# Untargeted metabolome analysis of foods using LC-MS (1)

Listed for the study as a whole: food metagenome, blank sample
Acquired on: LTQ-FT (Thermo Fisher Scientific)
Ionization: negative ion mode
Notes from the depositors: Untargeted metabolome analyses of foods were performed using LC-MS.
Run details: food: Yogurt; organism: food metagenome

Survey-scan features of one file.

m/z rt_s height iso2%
723.873 2156 3.3e4 -
833.398 2156 3.2e4 -
1438.851 2156 2.7e4 26
561.784 2156 2.7e4 -
746.876 2156 2.1e4 -
798.889 2156 1.9e4 -
613.827 2156 1.6e4 -
1351.145 2156 9.0e3 -
1413.707 2156 6.9e3 -
1369.741 2156 6.5e3 -
1262.078 2158 3.5e4 -
1401.695 2158 3.5e4 -
1097.480 2158 1.3e4 -
1381.044 2158 9.6e3 -
613.815 2161 1.7e4 -
789.187 2161 1.1e4 -
1009.581 2161 9.3e3 -
394.600 2161 9.0e3 -
1148.609 2161 8.8e3 -
931.961 2161 7.4e3 -
1102.603 2163 1.3e4 -
1106.623 2163 7.4e3 -
1343.990 2165 3.2e4 -
1344.323 2165 2.8e4 -
1343.148 2165 2.6e4 -
1343.322 2165 1.6e4 -
1308.071 2165 1.4e4 -
755.336 2165 1.2e4 -
660.849 2167 3.9e4 -
1435.704 2167 2.9e4 -
537.184 2167 2.2e4 -
627.215 2167 1.4e4 -
1345.150 2167 1.2e4 -
1455.361 2167 1.1e4 -
552.435 2167 9.9e3 -
1416.667 2167 7.6e3 -
1031.572 2169 2.9e4 -
681.309 2169 1.1e4 -
941.458 2169 9.9e3 -
822.914 2169 8.0e3 -
1098.564 2171 2.1e4 -
701.398 2171 1.6e4 -
1154.536 2171 6.7e3 -
1092.509 2171 6.5e3 -
678.320 2175 1.7e4 -
613.784 2175 1.2e4 -
690.507 2175 1.2e4 -
844.388 2175 1.1e4 -
1153.587 2175 9.4e3 -
1401.757 2175 8.7e3 -
1401.607 2175 7.9e3 -
1244.099 2175 7.8e3 -
1401.581 2175 7.1e3 -
700.310 2175 7.0e3 -
1424.756 2177 1.4e4 -
1134.565 2177 8.9e3 -
727.292 2177 7.5e3 -
1241.145 2179 1.5e4 -
1163.584 2179 1.4e4 -
1102.014 2181 3.2e4 -
613.801 2181 1.6e4 -
789.167 2181 1.2e4 -
725.371 2181 1.1e4 -
552.423 2181 1.1e4 -
1146.459 2181 1.0e4 -
920.691 2181 7.0e3 -
621.289 2183 1.7e4 -
1170.649 2183 1.3e4 -
1114.067 2183 9.0e3 -
1116.595 2183 8.8e3 39
1008.996 2183 8.4e3 -
424.938 2183 8.1e3 -
1455.696 2183 6.9e3 -
640.810 2183 6.1e3 -
1200.084 2185 2.3e4 -
1454.363 2185 1.5e4 -
771.303 2187 3.4e4 -
1412.701 2187 2.3e4 36
1407.669 2187 1.7e4 -
817.431 2187 1.6e4 -
1135.565 2187 9.9e3 -
705.845 2187 7.9e3 -
690.519 2189 1.4e4 -
394.587 2189 8.4e3 -
1454.697 2191 2.0e4 -
1455.031 2191 1.5e4 -
1455.365 2191 1.1e4 -
1454.028 2191 7.2e3 -
1435.706 2193 1.9e4 -
858.878 2193 6.5e3 -
1281.666 2194 3.0e4 -
1280.786 2194 9.3e3 -
394.592 2194 7.2e3 -
424.947 2196 8.7e3 -
1019.517 2198 2.7e4 -
690.556 2198 1.5e4 -
613.829 2198 1.4e4 -
552.447 2198 9.5e3 -
424.956 2198 9.4e3 -
1105.042 2198 9.1e3 -
